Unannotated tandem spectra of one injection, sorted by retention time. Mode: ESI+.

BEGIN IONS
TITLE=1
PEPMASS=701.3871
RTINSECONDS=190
125.024 85
307.998 92
321.163 92
348.049 82
376.208 119
397.171 96
439.160 87
511.181 105
515.998 85
530.112 112
579.042 85
583.177 131
591.066 94
606.111 94
614.114 85
620.309 105
643.046 82
645.167 140
697.463 144
698.363 170
698.440 82
701.391 999
END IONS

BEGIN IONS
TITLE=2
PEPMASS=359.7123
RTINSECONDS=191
133.071 408
178.090 333
188.104 320
189.118 306
199.122 333
200.179 292
209.052 387
210.116 374
217.107 313
219.114 374
229.169 347
233.060 353
233.103 313
238.134 313
250.142 374
274.088 292
327.208 408
340.714 326
341.306 299
342.152 367
351.199 999
351.702 720
END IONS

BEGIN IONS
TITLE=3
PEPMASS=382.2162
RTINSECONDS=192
89.101 408
122.932 500
133.086 782
148.087 441
173.085 541
181.884 450
195.059 433
195.104 441
197.108 907
203.078 416
219.124 541
221.093 516
285.183 425
351.212 475
353.120 491
353.150 516
360.201 425
365.124 425
371.222 458
380.173 483
380.213 441
382.218 999
END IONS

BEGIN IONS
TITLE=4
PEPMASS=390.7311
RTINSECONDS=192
149.025 328
155.104 314
179.112 357
189.083 392
211.169 328
240.134 350
274.137 371
277.333 307
294.138 364
296.143 364
307.181 328
327.222 421
328.216 321
329.108 350
331.177 414
340.178 328
345.125 392
362.217 342
382.160 350
382.216 999
382.722 335
383.722 342
END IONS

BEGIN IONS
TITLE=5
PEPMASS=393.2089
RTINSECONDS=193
107.080 363
167.035 322
167.072 308
186.087 315
232.034 342
263.155 301
265.167 376
290.039 404
292.070 329
296.162 999
305.156 308
311.163 322
337.083 349
347.073 322
349.193 315
355.116 301
355.217 342
360.208 322
362.211 322
367.119 445
382.220 349
383.231 322
END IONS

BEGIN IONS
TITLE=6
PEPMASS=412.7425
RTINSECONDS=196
177.114 579
186.082 390
208.965 338
214.071 383
220.126 338
247.148 338
248.138 330
252.126 428
315.687 383
318.693 353
348.171 376
355.109 346
357.133 346
371.234 406
372.984 390
382.223 496
384.242 353
404.235 999
404.728 346
406.706 368
410.250 511
412.748 406
END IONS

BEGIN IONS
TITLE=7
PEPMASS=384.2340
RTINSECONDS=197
111.072 412
124.084 690
133.084 999
155.099 525
175.099 546
177.112 947
221.140 608
243.151 515
251.138 453
284.179 577
297.081 628
309.197 494
322.230 422
329.856 505
335.085 505
336.102 402
340.215 484
363.252 453
373.707 494
381.846 700
382.199 494
384.233 876
END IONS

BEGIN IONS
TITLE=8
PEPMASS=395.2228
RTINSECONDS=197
155.099 516
159.150 427
169.820 403
177.108 346
178.787 338
187.006 330
188.099 419
210.123 322
217.101 346
232.128 765
243.154 330
244.160 427
266.173 427
287.152 354
295.684 362
298.155 403
384.236 749
392.686 346
392.728 524
393.211 580
393.717 346
395.224 999
END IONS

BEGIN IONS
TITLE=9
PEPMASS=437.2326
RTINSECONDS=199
99.046 266
134.085 207
177.113 303
186.085 198
195.123 211
219.129 219
233.091 207
235.091 202
252.129 270
283.043 236
296.151 257
318.162 236
340.167 232
362.198 215
371.176 249
396.956 207
418.249 207
426.247 662
427.749 232
434.223 274
434.991 236
437.236 999
END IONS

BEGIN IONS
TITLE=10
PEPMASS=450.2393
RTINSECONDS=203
149.030 119
166.086 135
198.900 150
220.031 116
221.937 165
231.129 111
269.047 111
279.145 111
309.102 148
327.211 172
354.119 109
415.227 179
430.226 133
435.211 133
439.253 329
439.753 237
440.261 121
447.773 138
448.189 116
448.232 210
448.735 109
450.241 999
END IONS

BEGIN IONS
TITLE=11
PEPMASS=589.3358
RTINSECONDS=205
131.070 127
133.085 224
136.072 119
163.167 132
219.117 129
261.000 134
307.090 124
389.160 122
404.738 168
433.067 124
492.294 119
492.785 122
507.193 171
519.285 117
567.321 117
568.331 117
578.316 251
586.295 129
586.820 402
586.827 368
587.341 119
589.338 999
END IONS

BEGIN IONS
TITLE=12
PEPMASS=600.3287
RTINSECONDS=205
177.109 119
194.088 124
305.154 112
335.150 110
437.241 157
474.235 114
492.290 131
510.183 114
543.306 126
552.675 119
562.902 117
579.818 117
588.297 153
589.370 165
589.847 191
590.863 119
596.298 117
597.280 143
597.361 117
597.854 441
598.357 191
600.327 999
END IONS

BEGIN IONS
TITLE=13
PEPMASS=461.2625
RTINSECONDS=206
133.086 478
137.112 239
166.091 276
177.122 234
188.102 335
204.971 287
210.121 260
247.083 260
254.082 234
261.135 255
325.999 319
330.922 250
401.274 255
413.169 276
417.228 319
428.177 276
436.794 303
450.285 250
453.250 260
458.790 999
459.244 287
461.260 861
END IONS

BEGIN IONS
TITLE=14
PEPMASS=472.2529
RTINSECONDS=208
112.932 504
133.087 792
144.075 405
177.111 477
185.217 549
206.084 387
232.131 450
243.169 567
287.176 522
337.983 432
364.204 504
385.232 468
439.193 396
450.293 504
455.545 567
456.140 396
461.764 414
469.782 441
470.084 432
470.292 999
470.747 648
472.253 828
END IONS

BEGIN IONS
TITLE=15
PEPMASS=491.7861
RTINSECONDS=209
133.089 358
188.102 310
210.112 358
213.099 317
221.137 391
226.125 344
274.147 364
352.126 310
384.249 364
444.031 338
461.896 391
465.251 317
469.256 310
479.577 385
480.800 513
481.310 405
481.806 331
483.284 837
483.782 837
489.815 574
490.217 391
491.791 999
END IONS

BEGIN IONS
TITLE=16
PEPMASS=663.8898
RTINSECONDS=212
95.054 451
133.085 469
198.075 354
225.071 407
289.145 354
291.121 345
296.203 371
306.166 407
337.167 398
351.182 416
419.226 407
458.979 460
465.152 407
553.133 345
590.478 513
601.358 521
617.293 389
633.342 362
651.841 354
655.418 513
662.314 477
663.895 999
END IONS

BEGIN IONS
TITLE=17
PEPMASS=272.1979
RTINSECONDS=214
86.920 58
135.002 71
148.084 61
160.138 67
170.927 78
171.078 96
177.064 65
181.158 61
190.075 75
199.111 58
209.242 60
211.991 74
213.015 58
213.125 72
215.144 146
224.094 79
227.978 65
228.041 67
229.960 65
231.749 62
237.152 58
272.202 999
END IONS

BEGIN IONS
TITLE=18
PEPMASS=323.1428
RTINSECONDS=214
83.926 523
91.054 546
92.046 848
121.061 918
178.907 453
181.059 592
183.094 476
188.126 999
193.919 441
207.966 616
209.009 488
229.016 395
239.096 511
250.139 511
267.265 407
275.124 720
277.177 511
285.274 441
304.216 569
320.888 360
321.171 906
321.216 604
END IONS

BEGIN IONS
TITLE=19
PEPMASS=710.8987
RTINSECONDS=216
133.085 477
184.065 522
221.131 488
271.091 466
271.154 466
295.122 522
332.993 466
393.206 533
413.121 500
433.991 600
439.239 544
514.300 644
563.002 511
589.002 477
598.653 511
619.298 488
677.898 721
699.399 588
706.628 500
707.398 999
707.909 500
710.900 600
END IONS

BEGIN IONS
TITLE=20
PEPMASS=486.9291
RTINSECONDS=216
156.072 474
173.085 444
177.109 494
189.094 474
210.115 484
269.122 515
287.156 424
292.049 525
300.179 626
351.872 474
393.227 474
394.209 484
459.295 464
474.002 535
480.283 515
480.305 535
481.221 525
481.279 999
481.587 989
485.128 525
485.205 565
486.923 616
END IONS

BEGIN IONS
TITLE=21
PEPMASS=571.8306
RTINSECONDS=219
131.001 269
133.090 426
143.083 275
188.099 368
210.112 280
265.167 345
298.674 380
309.165 304
320.129 315
345.144 327
415.161 315
509.998 351
547.638 292
549.834 298
551.740 304
552.946 280
560.354 327
563.644 280
569.298 298
569.854 275
569.979 339
571.823 999
END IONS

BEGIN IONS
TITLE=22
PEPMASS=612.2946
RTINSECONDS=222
103.039 432
107.052 468
133.052 450
133.085 612
144.077 441
149.096 486
188.106 594
210.114 801
243.160 441
254.146 999
263.152 423
269.073 405
307.174 477
313.111 432
343.110 405
485.312 423
547.298 486
581.957 423
593.774 450
597.942 531
609.233 531
609.934 603
END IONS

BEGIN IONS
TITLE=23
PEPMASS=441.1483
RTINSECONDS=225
103.073 167
119.094 137
133.085 716
134.087 137
146.088 137
155.101 179
166.084 283
177.056 134
177.112 271
181.085 155
186.011 155
221.140 152
276.158 176
310.132 158
335.015 167
397.276 152
416.732 164
418.123 164
418.888 164
425.168 137
438.738 140
441.153 999
END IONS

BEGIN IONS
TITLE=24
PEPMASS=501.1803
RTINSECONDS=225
153.061 191
182.951 148
190.934 177
223.065 201
263.197 148
293.179 263
319.130 229
330.011 277
370.180 167
375.167 172
388.136 182
397.178 177
439.835 158
441.153 999
441.219 182
442.155 387
443.161 167
469.148 148
469.273 148
482.160 143
488.306 148
491.332 148
END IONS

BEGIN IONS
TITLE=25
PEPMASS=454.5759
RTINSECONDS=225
133.091 261
135.083 244
163.068 312
186.087 272
211.085 284
221.149 267
261.013 255
265.148 278
276.150 278
297.180 250
324.976 255
333.116 244
335.059 255
337.120 255
355.097 272
368.107 261
368.214 318
409.194 284
420.234 318
447.256 857
452.912 999
452.947 346
END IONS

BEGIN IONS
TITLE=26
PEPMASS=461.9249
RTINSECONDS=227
117.066 456
133.084 413
144.056 370
144.080 500
160.963 413
177.110 344
210.118 913
233.081 370
233.121 577
252.167 431
254.145 396
263.110 388
277.137 439
279.824 405
309.169 508
330.210 456
339.206 439
367.978 482
409.201 413
418.127 405
460.279 474
461.921 999
END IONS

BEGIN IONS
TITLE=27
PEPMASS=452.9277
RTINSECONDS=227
134.085 340
144.080 607
145.049 326
155.099 407
166.083 422
211.129 429
212.136 481
278.165 333
301.847 533
309.190 363
310.703 474
313.199 363
326.093 340
336.733 385
338.854 385
353.135 355
363.205 348
368.142 370
375.236 385
440.942 400
447.245 385
451.267 999
END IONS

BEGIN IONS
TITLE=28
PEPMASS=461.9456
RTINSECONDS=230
133.088 383
163.073 364
168.105 523
177.112 467
199.122 476
210.095 504
219.085 364
221.139 999
239.152 364
243.154 541
254.146 373
265.173 700
283.113 476
304.682 430
353.217 514
357.148 560
361.339 373
369.851 373
375.745 439
391.185 458
421.115 392
445.270 383
END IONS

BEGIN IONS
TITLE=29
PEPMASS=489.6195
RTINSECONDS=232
102.066 405
130.158 340
133.085 492
163.045 420
166.086 398
177.117 478
199.124 644
210.118 348
221.139 717
234.037 456
234.155 398
243.145 550
244.157 398
248.813 413
254.140 348
265.168 999
276.158 348
298.159 348
323.181 391
347.190 333
441.268 398
487.986 775
END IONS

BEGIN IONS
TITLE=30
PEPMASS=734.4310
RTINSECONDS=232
193.058 561
217.075 534
233.076 534
270.136 547
274.922 575
317.160 671
343.151 561
345.233 547
349.071 657
359.122 602
363.210 602
380.141 561
395.230 671
402.971 561
449.159 561
449.243 534
585.169 575
690.392 561
730.667 999
731.512 616
731.959 575
732.923 547
END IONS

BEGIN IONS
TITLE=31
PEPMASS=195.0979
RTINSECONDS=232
105.067 796
124.963 999
131.006 140
133.078 296
142.033 687
146.968 734
148.109 687
151.110 780
152.963 765
154.965 328
156.030 94
160.058 796
161.064 702
178.165 500
184.103 749
193.088 655
END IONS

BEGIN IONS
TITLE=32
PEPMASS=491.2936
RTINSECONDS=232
135.002 366
177.116 999
219.120 425
220.123 416
221.132 466
222.141 391
232.128 433
243.151 408
244.148 524
245.069 391
246.045 400
265.159 575
278.159 500
287.098 383
287.172 433
301.840 433
308.109 383
309.195 400
323.861 383
376.861 375
489.178 425
489.583 458
END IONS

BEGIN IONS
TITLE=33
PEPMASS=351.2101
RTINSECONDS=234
132.841 114
160.131 124
211.134 248
221.143 20
261.157 111
289.081 173
293.077 111
325.927 157
329.205 78
333.211 118
349.167 134
349.198 278
349.706 91
351.215 999
END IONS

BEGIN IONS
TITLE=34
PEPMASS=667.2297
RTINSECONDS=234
98.981 228
120.054 285
129.104 188
134.037 206
192.077 180
315.970 175
334.145 245
337.072 162
347.110 180
363.164 184
435.165 184
440.144 188
447.123 166
472.205 184
480.767 210
503.109 206
516.156 193
567.392 237
572.314 245
580.920 162
594.948 184
667.234 999
END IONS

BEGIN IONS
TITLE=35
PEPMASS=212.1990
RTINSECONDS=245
125.984 218
145.059 27
149.057 218
151.857 104
153.100 246
167.021 246
169.074 235
175.107 251
193.999 191
194.982 235
209.858 218
212.199 999
END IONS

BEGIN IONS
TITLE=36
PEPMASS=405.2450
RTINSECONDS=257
107.082 209
125.093 236
151.041 280
169.136 192
174.029 280
181.045 198
216.067 220
245.139 285
252.078 241
288.976 280
294.213 241
301.104 203
347.978 291
364.934 209
369.228 423
371.230 263
375.680 236
387.239 999
388.244 680
389.245 236
403.214 236
403.246 209
END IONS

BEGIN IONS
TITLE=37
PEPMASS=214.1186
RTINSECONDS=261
121.987 673
122.057 999
152.009 955
157.131 977
161.132 760
177.165 782
END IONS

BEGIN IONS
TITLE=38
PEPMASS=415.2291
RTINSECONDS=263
125.096 168
133.082 203
135.048 133
163.081 140
167.080 137
182.156 199
227.127 144
228.122 117
249.001 160
315.016 180
330.970 160
333.193 125
373.161 172
381.220 183
395.281 129
396.109 129
396.303 172
396.762 215
397.206 172
412.244 148
413.253 148
415.232 999
END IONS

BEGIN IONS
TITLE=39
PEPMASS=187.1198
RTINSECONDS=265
100.937 377
115.055 411
118.970 377
127.097 455
145.104 488
148.955 377
158.095 400
187.120 999
END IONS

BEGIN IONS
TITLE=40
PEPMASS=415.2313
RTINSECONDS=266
115.074 274
124.992 293
139.076 312
164.081 235
171.099 261
204.083 229
209.075 382
227.128 223
235.088 229
275.969 350
301.771 299
357.016 255
365.714 185
370.134 286
374.096 293
389.129 210
397.159 204
397.214 223
397.242 267
398.214 235
399.255 242
415.231 999
END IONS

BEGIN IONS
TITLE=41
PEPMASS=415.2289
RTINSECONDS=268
80.111 382
181.042 265
227.128 343
236.078 328
245.848 242
262.936 219
267.118 390
312.284 328
313.209 234
322.695 265
339.356 265
366.262 281
371.402 367
381.181 273
397.242 601
403.070 47
404.189 437
412.381 125
413.246 320
413.286 336
413.315 203
415.234 999
END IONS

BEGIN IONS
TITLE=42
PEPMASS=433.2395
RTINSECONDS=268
97.103 145
107.080 135
134.819 171
167.069 145
171.099 145
183.803 135
227.128 448
228.125 152
241.150 139
243.160 152
245.136 406
279.096 135
327.200 152
349.156 142
371.046 142
373.246 175
376.691 135
389.360 142
397.217 326
415.234 999
415.277 175
416.239 155
END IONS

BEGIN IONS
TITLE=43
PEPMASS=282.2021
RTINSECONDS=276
75.910 94
111.078 123
112.119 144
127.133 97
134.180 105
148.072 56
161.929 170
163.027 117
167.917 129
179.090 164
193.152 82
193.974 105
211.073 252
215.202 79
219.200 144
223.068 149
239.102 132
247.251 141
248.238 111
267.115 129
279.095 94
282.204 999
END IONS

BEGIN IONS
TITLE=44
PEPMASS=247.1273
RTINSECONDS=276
120.076 536
134.992 594
150.992 999
157.021 434
188.921 463
207.002 579
225.177 637
235.170 333
238.106 854
245.094 666
245.184 536
247.126 695
END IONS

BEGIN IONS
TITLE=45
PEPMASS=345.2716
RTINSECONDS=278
145.101 428
169.072 333
178.957 333
218.823 174
219.147 95
226.217 999
227.227 824
246.154 278
251.008 341
256.802 182
259.097 349
275.883 246
283.130 301
285.052 119
301.017 206
301.142 270
308.263 254
318.156 48
327.128 238
328.126 404
345.275 738
END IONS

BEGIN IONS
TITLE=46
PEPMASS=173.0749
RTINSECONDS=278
83.908 339
116.021 140
156.958 429
173.078 999
END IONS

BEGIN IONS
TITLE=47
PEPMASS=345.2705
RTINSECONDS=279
95.084 227
109.101 287
120.073 269
137.033 239
143.109 251
213.103 180
217.808 245
226.217 999
227.219 305
230.941 180
255.999 227
274.042 305
278.006 185
279.076 78
293.204 209
307.090 174
329.220 239
343.073 120
343.228 323
343.283 102
END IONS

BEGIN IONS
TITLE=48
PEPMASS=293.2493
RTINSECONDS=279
86.030 79
99.080 116
140.076 119
140.111 119
142.125 113
155.107 104
160.134 999
161.129 122
162.144 52
168.085 134
181.061 113
203.981 171
245.100 140
257.172 89
265.161 122
270.001 18
273.186 131
273.220 144
277.214 122
290.714 82
293.247 104
END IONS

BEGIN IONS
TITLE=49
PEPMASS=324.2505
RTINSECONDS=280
125.095 369
135.011 507
156.889 246
165.061 392
180.861 215
215.199 223
235.210 223
239.170 315
265.154 338
267.276 377
284.135 430
285.281 999
288.189 384
289.193 300
313.157 407
END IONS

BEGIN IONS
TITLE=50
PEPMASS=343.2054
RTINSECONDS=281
105.040 68
107.047 79
120.084 82
161.051 84
166.060 96
189.165 101
226.215 140
227.825 77
240.224 77
248.991 65
267.112 79
267.151 77
289.169 86
291.363 68
300.165 77
307.230 70
309.127 79
310.209 75
311.125 80
321.117 93
341.166 80
343.210 999
END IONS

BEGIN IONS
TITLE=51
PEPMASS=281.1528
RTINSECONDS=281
95.086 691
105.032 530
110.984 518
151.105 493
165.074 395
166.076 641
170.997 432
171.114 505
181.158 358
197.057 604
199.078 999
206.925 271
211.075 592
225.117 728
238.180 567
239.068 555
239.179 308
264.151 308
267.773 259
279.119 629
279.163 419
END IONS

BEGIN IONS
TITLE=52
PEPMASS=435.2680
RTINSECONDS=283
135.115 128
150.082 177
177.114 215
205.091 143
240.233 147
267.167 140
270.106 219
277.031 192
320.186 166
337.263 143
342.911 200
362.781 185
365.280 140
365.756 207
367.280 166
388.140 200
397.262 143
419.333 143
432.471 185
433.240 140
433.257 162
435.269 999
END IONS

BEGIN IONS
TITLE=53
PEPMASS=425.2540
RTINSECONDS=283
94.064 333
131.001 300
221.155 447
240.233 300
245.116 260
252.164 235
271.924 260
306.101 349
313.210 333
337.252 357
345.314 317
351.223 260
353.255 309
365.275 999
366.281 252
367.287 244
380.183 341
383.184 211
388.262 309
411.149 374
420.715 219
423.221 235
END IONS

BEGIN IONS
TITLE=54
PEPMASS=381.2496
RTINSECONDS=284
81.091 178
181.954 244
200.139 155
272.075 201
279.238 221
321.206 139
338.671 139
356.084 143
359.250 105
379.166 143
379.209 143
379.244 178
381.254 999
END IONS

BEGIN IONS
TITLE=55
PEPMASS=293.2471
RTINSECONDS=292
113.988 178
124.108 298
134.117 189
142.035 224
146.095 270
151.083 195
160.134 999
161.139 298
161.977 201
181.085 258
230.002 253
231.123 207
233.151 224
233.172 310
235.042 161
273.182 201
273.219 189
276.138 253
277.223 459
291.196 281
END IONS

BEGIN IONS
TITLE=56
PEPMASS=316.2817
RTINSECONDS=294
78.065 187
134.999 298
136.081 210
172.988 345
204.012 286
205.014 257
248.251 99
249.242 245
250.255 187
251.251 164
253.043 93
257.114 152
268.281 368
275.140 257
278.252 181
280.177 368
280.263 999
280.344 93
281.266 158
290.199 164
298.273 251
299.273 210
END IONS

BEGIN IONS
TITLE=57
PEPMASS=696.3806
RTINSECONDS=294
166.091 825
300.055 793
303.183 714
309.179 666
309.669 809
334.301 682
410.245 999
528.212 777
533.296 777
551.314 825
573.629 809
592.257 793
617.862 856
623.659 809
625.345 729
645.405 746
665.206 761
669.999 682
693.521 746
693.908 809
694.397 714
694.816 666
END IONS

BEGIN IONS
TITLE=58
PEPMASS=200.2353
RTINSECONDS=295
97.934 130
102.996 88
109.102 186
122.960 113
158.002 155
159.975 127
160.971 165
172.168 215
178.976 134
180.085 116
182.969 200
200.238 999
END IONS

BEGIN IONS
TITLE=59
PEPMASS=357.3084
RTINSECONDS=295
103.946 244
113.059 331
121.068 320
147.047 29
207.100 261
207.765 209
217.230 75
227.131 203
237.990 180
248.966 174
253.094 308
254.246 999
255.248 261
263.084 197
295.135 302
337.223 325
355.188 122
END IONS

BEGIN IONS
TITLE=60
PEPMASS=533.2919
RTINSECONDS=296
144.111 213
177.117 230
217.098 241
268.914 275
326.959 208
336.919 281
346.136 208
356.163 281
377.893 202
379.911 241
431.325 219
438.930 219
449.812 253
471.190 219
472.024 208
490.517 208
501.223 230
529.159 230
530.628 303
530.919 264
531.524 219
533.292 999
END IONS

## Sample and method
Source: Homo sapiens
Instrument: maXis
Study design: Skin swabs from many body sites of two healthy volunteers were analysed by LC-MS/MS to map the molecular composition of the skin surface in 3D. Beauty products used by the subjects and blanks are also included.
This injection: clinical group: healthy; method: electrospray ionization (positive), C18 reverse phase, maXis Impact; extract: ethanol-water (1:1); material: skin swab
Study: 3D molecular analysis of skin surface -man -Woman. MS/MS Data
